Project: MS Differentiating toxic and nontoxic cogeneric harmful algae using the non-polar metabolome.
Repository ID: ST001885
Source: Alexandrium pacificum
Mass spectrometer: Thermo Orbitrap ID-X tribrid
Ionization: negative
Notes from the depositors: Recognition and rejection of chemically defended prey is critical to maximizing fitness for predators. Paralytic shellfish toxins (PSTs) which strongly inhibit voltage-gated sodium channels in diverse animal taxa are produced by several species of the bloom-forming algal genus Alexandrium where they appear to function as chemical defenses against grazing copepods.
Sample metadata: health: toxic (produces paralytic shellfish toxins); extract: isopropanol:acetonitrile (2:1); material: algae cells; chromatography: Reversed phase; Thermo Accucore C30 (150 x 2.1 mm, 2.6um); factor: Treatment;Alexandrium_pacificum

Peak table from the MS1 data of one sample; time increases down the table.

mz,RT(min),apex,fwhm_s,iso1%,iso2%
453.250,1.26,1.9e5,11,-,-
313.097,1.26,1.3e5,12,-,-
307.192,1.26,1.3e5,14,-,-
502.339,1.27,2.4e5,8,31,-
397.260,1.28,3.2e5,27,29,-
208.098,1.29,4.7e5,7,14,-
467.302,1.29,1.4e5,31,-,-
354.236,1.29,1.3e5,11,-,-
562.956,1.30,6.0e5,6,-,-
1279.627,1.30,1.4e5,4,59,-
1119.645,1.30,1.2e5,5,82,-
293.140,1.31,4.3e5,8,22,-
289.181,1.31,3.6e5,17,31,-
413.291,1.31,2.2e5,29,-,-
371.199,1.31,1.2e5,5,-,-
709.321,1.32,6.7e5,9,38,34
323.223,1.32,2.8e5,13,-,-
437.291,1.32,1.4e5,14,-,-
1417.806,1.32,1.1e5,7,-,-
429.286,1.32,1.1e5,30,-,-
971.505,1.33,1.5e5,7,-,-
849.308,1.33,1.2e5,9,-,-
311.223,1.34,6.3e5,25,29,-
359.222,1.34,3.6e5,12,-,-
314.242,1.34,3.5e5,11,19,-
415.270,1.34,3.0e5,12,26,-
673.344,1.34,2.9e5,9,47,-
787.337,1.34,2.4e5,7,-,-
215.165,1.34,1.8e5,9,-,-
543.282,1.34,1.3e5,10,-,-
353.233,1.35,5.5e5,13,-,-
554.333,1.35,2.2e5,11,28,-
527.324,1.35,1.5e5,34,41,-
541.339,1.35,1.2e5,35,-,-
455.302,1.36,2.7e5,37,-,-
807.436,1.36,1.6e5,4,56,-
343.249,1.37,4.1e5,11,-,-
381.264,1.37,4.1e5,20,25,-
172.832,1.37,3.5e5,9,-,-
485.313,1.37,2.0e5,26,-,-
173.435,1.37,1.4e5,25,-,-
528.258,1.38,4.0e5,9,-,-
464.274,1.38,2.2e5,13,-,-
624.271,1.38,1.8e5,8,-,-
269.213,1.38,1.2e5,13,-,-
294.216,1.38,1.2e5,8,-,-
369.264,1.39,5.4e5,24,-,-
487.020,1.39,1.1e5,13,-,-
536.345,1.40,7.0e5,9,23,-
833.402,1.40,2.5e5,8,48,-
463.271,1.41,6.3e5,14,-,-
326.187,1.42,6.7e5,5,14,-
623.268,1.42,6.2e5,8,-,-
360.050,1.42,2.9e5,8,-,-
200.859,1.42,1.7e5,11,-,-
645.343,1.42,1.5e5,9,-,-
407.153,1.42,1.4e5,7,-,-
387.275,1.42,1.3e5,11,-,-
1081.718,1.42,1.3e5,5,79,-
370.268,1.42,1.2e5,22,-,-
480.269,1.43,6.3e5,13,-,-
293.213,1.43,5.5e5,8,-,-
669.258,1.43,4.3e5,9,32,-
509.277,1.43,3.5e5,8,30,-
546.257,1.43,3.2e5,8,-,-
547.251,1.43,3.0e5,9,-,-
1127.724,1.43,3.0e5,6,78,45
835.467,1.43,2.5e5,6,37,-
469.237,1.43,2.3e5,13,-,-
511.329,1.43,1.8e5,42,-,-
415.249,1.43,1.7e5,10,-,-
572.271,1.43,1.4e5,8,-,-
735.336,1.43,1.2e5,8,-,-
821.452,1.44,4.0e5,6,54,-
365.269,1.44,3.2e5,9,29,-
317.212,1.44,2.9e5,8,33,-
529.259,1.44,1.6e5,8,-,-
477.323,1.44,1.3e5,9,-,-
682.417,1.44,1.1e5,13,-,-
411.275,1.45,2.3e5,32,29,-
277.145,1.45,1.9e5,8,-,-
558.328,1.45,1.6e5,10,-,-
309.207,1.46,2.9e5,10,-,-
635.214,1.46,1.4e5,7,48,-
321.174,1.47,5.5e5,8,20,27
395.280,1.47,3.7e5,19,26,-
745.435,1.47,2.1e5,9,-,-
315.196,1.47,1.9e5,9,33,-
593.242,1.47,1.9e5,12,-,-
373.010,1.48,1.5e5,51,-,-
327.180,1.49,2.2e5,11,-,-
837.483,1.49,2.0e5,8,48,-
585.364,1.49,1.1e5,36,-,-
612.953,1.50,4.7e5,12,-,-
747.371,1.50,2.5e5,9,-,-
547.254,1.50,1.5e5,7,-,-
279.164,1.50,1.3e5,8,-,-
199.805,1.51,6.9e5,2,-,-
357.264,1.51,1.9e5,19,-,-
229.181,1.51,1.6e5,11,-,-
823.467,1.52,4.9e5,7,53,15
499.329,1.52,2.3e5,14,-,-
721.365,1.52,1.9e5,8,46,-
384.283,1.53,4.2e5,10,-,-
1018.632,1.53,1.6e5,7,-,-
872.535,1.53,1.2e5,7,51,-
536.233,1.53,1.2e5,6,-,-
571.348,1.53,1.1e5,34,-,-
1118.664,1.54,1.1e5,6,58,-
671.274,1.55,4.1e5,8,34,-
671.349,1.55,3.1e5,8,37,-
511.292,1.55,2.6e5,7,34,-
422.255,1.55,2.0e5,7,30,-
490.243,1.55,1.4e5,3,-,-
469.030,1.55,1.1e5,18,-,-
625.284,1.56,6.2e5,8,37,-
556.349,1.56,3.4e5,9,-,-
574.286,1.56,1.3e5,8,-,-
275.202,1.56,1.1e5,10,-,-
409.296,1.57,4.4e5,29,26,-
933.434,1.57,2.0e5,8,49,-
496.305,1.57,1.9e5,9,-,-
481.318,1.57,1.8e5,33,-,-
772.504,1.57,1.8e5,7,-,-
1019.636,1.57,1.1e5,4,-,-
446.313,1.58,3.0e5,7,28,-
481.258,1.59,2.0e5,8,-,-
479.212,1.59,1.3e5,12,-,-
405.017,1.59,1.2e5,64,-,-
341.212,1.61,5.3e5,11,24,-
353.200,1.61,3.2e5,8,-,-
1067.701,1.61,1.7e5,5,73,-
359.222,1.62,3.7e5,13,-,-
291.008,1.62,1.4e5,39,-,-
259.002,1.62,1.3e5,51,-,-
355.019,1.62,1.1e5,56,-,-
546.345,1.62,5.8e5,2,-,-
707.344,1.64,2.8e5,7,40,-
497.313,1.64,1.4e5,13,-,-
720.345,1.65,2.5e5,10,-,-
736.323,1.65,1.6e5,11,60,-
428.310,1.65,1.1e5,27,-,-
771.381,1.67,1.7e5,7,53,-
293.213,1.67,1.4e5,14,-,-
263.166,1.68,1.5e5,8,-,-
417.286,1.68,1.4e5,7,-,-
249.150,1.68,1.3e5,6,-,-
445.253,1.68,1.1e5,6,-,-
435.312,1.69,5.9e5,6,24,-
397.227,1.69,1.7e5,5,-,-
377.265,1.70,1.9e5,6,-,-
721.348,1.70,1.1e5,9,-,-
427.307,1.71,4.9e5,27,-,-
525.344,1.71,1.9e5,13,-,-
1157.703,1.71,1.8e5,4,75,-
1235.720,1.71,1.5e5,8,-,-
599.380,1.71,1.2e5,17,-,-
455.338,1.72,5.4e5,8,29,-
371.280,1.72,5.1e5,6,15,-
788.975,1.72,3.9e5,5,-,-
483.333,1.72,3.7e5,26,-,-
469.318,1.72,3.5e5,23,24,-
465.323,1.72,2.4e5,9,25,-
569.369,1.72,2.2e5,13,-,-
421.220,1.72,2.0e5,7,-,-
611.379,1.72,1.7e5,10,-,-
581.369,1.72,1.6e5,7,-,-
683.401,1.72,1.6e5,6,-,-
1447.918,1.72,1.6e5,5,78,50
567.353,1.72,1.5e5,7,-,-
415.270,1.72,1.4e5,9,-,-
557.369,1.72,1.4e5,24,-,-
514.348,1.72,1.3e5,4,-,-
521.350,1.72,1.3e5,6,-,-
540.364,1.72,1.1e5,24,-,-
674.352,1.73,5.7e5,11,43,-
467.338,1.73,5.7e5,9,-,-
448.261,1.73,5.4e5,3,24,-
423.312,1.73,4.9e5,13,26,-
381.264,1.73,4.3e5,8,26,-
457.318,1.73,3.8e5,9,25,-
1729.099,1.73,3.4e5,7,130,85
453.323,1.73,3.3e5,29,33,-
1144.680,1.73,2.1e5,7,101,-
173.435,1.73,1.8e5,15,-,-
498.353,1.73,1.7e5,6,-,-
443.302,1.73,1.7e5,10,-,-
673.414,1.73,1.5e5,6,-,-
613.395,1.73,1.4e5,9,-,-
447.220,1.73,1.4e5,7,-,-
625.395,1.73,1.2e5,11,-,-
341.004,1.73,1.2e5,17,-,-
339.254,1.74,6.6e5,12,25,-
327.254,1.74,6.3e5,6,20,-
365.269,1.74,5.7e5,5,31,-
425.291,1.74,3.7e5,37,-,-
555.353,1.74,1.6e5,17,52,-
1236.723,1.74,1.5e5,6,-,-
501.287,1.74,1.5e5,8,-,-
451.307,1.74,1.5e5,8,-,-
551.360,1.74,1.5e5,13,-,-
439.307,1.74,5.4e5,8,27,-
513.344,1.74,3.1e5,10,-,-
539.360,1.74,2.9e5,17,-,-
398.299,1.74,2.4e5,8,-,-
479.339,1.74,2.2e5,8,33,-
385.259,1.74,2.1e5,8,23,-
567.390,1.74,1.6e5,9,-,-
441.253,1.74,1.5e5,8,-,-
328.183,1.74,1.4e5,7,-,-
477.359,1.74,1.4e5,4,-,-
357.301,1.74,1.4e5,6,-,-
357.207,1.74,1.2e5,6,-,-
473.005,1.74,1.1e5,35,-,-
559.312,1.75,6.3e5,6,31,-
497.349,1.75,4.6e5,30,-,-
370.304,1.75,4.1e5,7,-,-
702.442,1.75,2.9e5,4,-,-
429.322,1.75,2.4e5,12,-,-
379.204,1.75,1.1e5,3,-,-
666.386,1.76,6.8e5,4,39,-
393.228,1.76,2.2e5,7,-,-
524.369,1.76,1.2e5,9,-,-
597.364,1.76,1.1e5,7,-,-
712.947,1.78,7.1e5,9,-,-
653.301,1.78,1.3e5,9,-,-
353.215,1.79,4.3e5,4,-,-
250.145,1.79,3.0e5,5,-,-
391.001,1.79,1.2e5,33,-,-
393.172,1.79,1.2e5,4,-,-
311.259,1.80,2.2e5,6,-,-
173.436,1.80,1.3e5,6,-,-
313.275,1.80,1.3e5,7,-,-
243.197,1.80,1.3e5,7,-,-
520.350,1.81,5.1e5,6,34,-
691.349,1.81,3.1e5,8,38,-
481.258,1.81,2.9e5,7,-,-
393.251,1.81,1.9e5,8,-,-
523.350,1.81,1.4e5,6,-,-
623.272,1.81,1.3e5,7,-,-
705.454,1.81,1.2e5,4,-,-
641.336,1.81,1.1e5,10,-,-
470.357,1.82,2.2e5,11,-,-
499.269,1.82,1.8e5,4,-,-
313.239,1.83,3.6e5,12,27,-
160.974,1.83,1.2e5,11,-,-
353.215,1.84,5.0e5,5,27,-
423.236,1.84,3.7e5,5,29,-
379.285,1.84,2.4e5,9,-,-
443.338,1.84,2.2e5,13,-,-
506.162,1.84,2.2e5,6,-,-
449.236,1.84,2.1e5,7,33,-
371.316,1.84,1.9e5,10,-,-
484.337,1.84,1.4e5,17,-,-
349.205,1.84,1.3e5,3,-,-
713.951,1.84,1.1e5,11,-,-
399.312,1.85,4.9e5,8,29,-
706.474,1.85,4.4e5,4,-,-
341.269,1.85,4.3e5,8,29,-
437.328,1.85,4.0e5,25,37,-
159.975,1.85,3.8e5,11,-,-
507.274,1.85,2.9e5,6,27,-
553.376,1.85,2.6e5,23,-,-
764.396,1.85,1.5e5,4,-,-
671.200,1.85,1.2e5,2,-,-
584.388,1.85,1.2e5,4,-,-
542.379,1.85,1.1e5,17,-,-
395.244,1.86,2.9e5,8,26,30
525.344,1.86,1.6e5,4,-,-
701.210,1.86,1.2e5,5,-,-
418.263,1.86,2.9e5,4,-,-
527.360,1.86,2.7e5,20,33,-
537.381,1.86,2.3e5,13,-,-
385.215,1.86,2.2e5,4,-,-
583.385,1.86,1.8e5,35,-,-
784.994,1.86,1.7e5,3,-,-
689.446,1.86,1.6e5,3,-,-
795.417,1.86,1.6e5,6,60,-
403.195,1.86,1.2e5,9,-,-
419.302,1.86,1.1e5,13,-,-
449.164,1.87,6.1e5,5,20,-
458.236,1.87,1.9e5,4,-,-
303.200,1.87,1.2e5,8,-,-
299.099,1.87,1.2e5,17,-,-
861.434,1.88,2.0e5,6,41,-
156.981,1.88,1.6e5,9,-,-
257.213,1.89,3.7e5,7,19,-
159.979,1.89,1.2e5,9,-,-
395.153,1.90,2.8e5,6,-,-
413.177,1.90,2.1e5,5,-,-
440.196,1.90,1.2e5,3,-,-
385.332,1.90,1.2e5,9,-,-
599.299,1.90,1.1e5,5,-,-
491.194,1.91,2.5e5,4,-,-
537.184,1.91,1.8e5,4,-,-
461.268,1.91,1.6e5,6,-,-
513.065,1.91,1.2e5,6,-,-
323.013,1.91,1.2e5,30,-,-
755.407,1.91,1.1e5,5,-,-
477.126,1.92,6.9e5,4,13,-
717.408,1.92,5.7e5,3,48,12
869.548,1.92,4.5e5,7,55,-
823.543,1.92,4.2e5,6,46,-
919.414,1.92,2.1e5,4,86,-
457.354,1.92,1.8e5,12,-,-
423.007,1.92,1.4e5,18,-,-
307.195,1.93,5.5e5,6,-,-
170.833,1.93,4.9e5,5,-,-
264.161,1.93,3.1e5,8,-,-
168.836,1.93,3.1e5,2,-,-
172.830,1.93,3.0e5,4,-,-
737.172,1.93,1.8e5,3,-,-
580.362,1.93,1.8e5,6,-,-
635.435,1.93,1.7e5,4,-,-
1365.976,1.93,1.4e5,43,-,-
200.859,1.93,1.3e5,4,-,-
172.832,1.93,1.2e5,3,-,-
672.185,1.94,3.9e5,6,22,-
483.274,1.94,3.4e5,6,19,-
381.247,1.94,2.3e5,4,-,-
963.386,1.94,1.6e5,4,74,-
174.829,1.94,1.6e5,2,-,-
374.111,1.94,1.4e5,2,-,-
756.372,1.94,1.4e5,7,102,-
407.187,1.94,1.1e5,6,-,-
716.393,1.95,3.4e5,8,41,-
417.211,1.95,2.9e5,9,-,-
402.114,1.95,1.8e5,4,-,-
368.234,1.95,1.5e5,2,-,-
630.301,1.95,1.1e5,3,-,-
559.327,1.96,1.6e5,11,51,54
789.331,1.96,1.1e5,2,-,-
1158.551,1.97,5.5e5,3,76,28
828.567,1.97,4.1e5,5,69,-
588.375,1.97,1.6e5,5,-,-
328.257,1.97,1.2e5,6,-,-
1300.544,1.97,1.1e5,2,-,-
762.553,1.98,3.0e5,4,59,-
547.380,1.98,2.1e5,3,-,-
627.411,1.98,1.4e5,25,-,-
593.359,1.98,1.2e5,5,-,-
451.343,1.98,6.7e5,9,33,-
475.348,1.98,6.2e5,2,13,-
603.355,1.98,2.7e5,8,-,-
1251.920,1.98,1.7e5,3,81,-
888.969,1.98,1.3e5,6,-,-
474.332,1.98,1.2e5,4,-,-
509.290,1.99,7.3e5,6,24,-
716.895,1.99,3.1e5,7,-,-
229.196,1.99,2.6e5,4,-,-
664.322,1.99,1.3e5,6,-,-
476.302,2.00,5.8e5,4,26,-
421.260,2.00,2.6e5,6,-,-
423.348,2.00,2.3e5,4,-,-
495.334,2.00,2.2e5,8,-,-
523.348,2.00,1.7e5,7,-,-
585.400,2.00,1.7e5,14,-,-
430.297,2.00,1.5e5,4,-,-
447.064,2.00,1.4e5,4,-,-
649.447,2.00,1.2e5,4,-,-
1513.099,2.01,6.6e5,4,101,49
271.228,2.01,4.9e5,7,18,-
429.286,2.01,3.5e5,6,-,-
699.381,2.01,3.5e5,4,28,-
481.329,2.01,1.7e5,4,-,-
648.344,2.01,1.6e5,6,-,-
1565.963,2.01,1.4e5,20,-,-
1013.703,2.01,1.4e5,4,60,-
449.252,2.01,1.3e5,4,-,-
544.290,2.01,1.1e5,5,-,-
759.501,2.02,3.6e5,3,38,-
1091.720,2.02,2.1e5,5,64,-
1654.089,2.02,2.0e5,4,149,68
445.260,2.02,1.7e5,7,-,-
173.436,2.02,1.4e5,5,-,-
1796.077,2.02,1.2e5,2,-,-
734.505,2.02,1.1e5,2,-,-
735.501,2.03,4.4e5,3,45,-
381.231,2.03,2.8e5,6,-,-
469.354,2.04,7.1e5,13,26,-
594.385,2.04,5.6e5,4,39,-
699.195,2.04,5.2e5,7,42,-
709.384,2.04,4.8e5,8,41,-
629.348,2.04,1.8e5,8,-,-
692.459,2.04,1.3e5,5,-,-
333.220,2.05,2.3e5,4,-,-
440.347,2.06,3.3e5,12,-,-
580.339,2.06,2.5e5,3,45,-
615.332,2.06,1.9e5,4,-,-
425.252,2.06,1.6e5,4,-,-
543.391,2.06,1.3e5,25,-,-
538.384,2.06,1.2e5,15,-,-
789.331,2.07,2.7e5,4,51,-
428.302,2.07,2.5e5,4,-,-
463.343,2.07,1.5e5,10,-,-
341.306,2.07,1.4e5,7,-,-
397.260,2.07,1.4e5,5,-,-
451.251,2.07,1.1e5,4,-,-
383.328,2.08,6.9e5,4,31,-
499.365,2.08,4.9e5,9,30,-
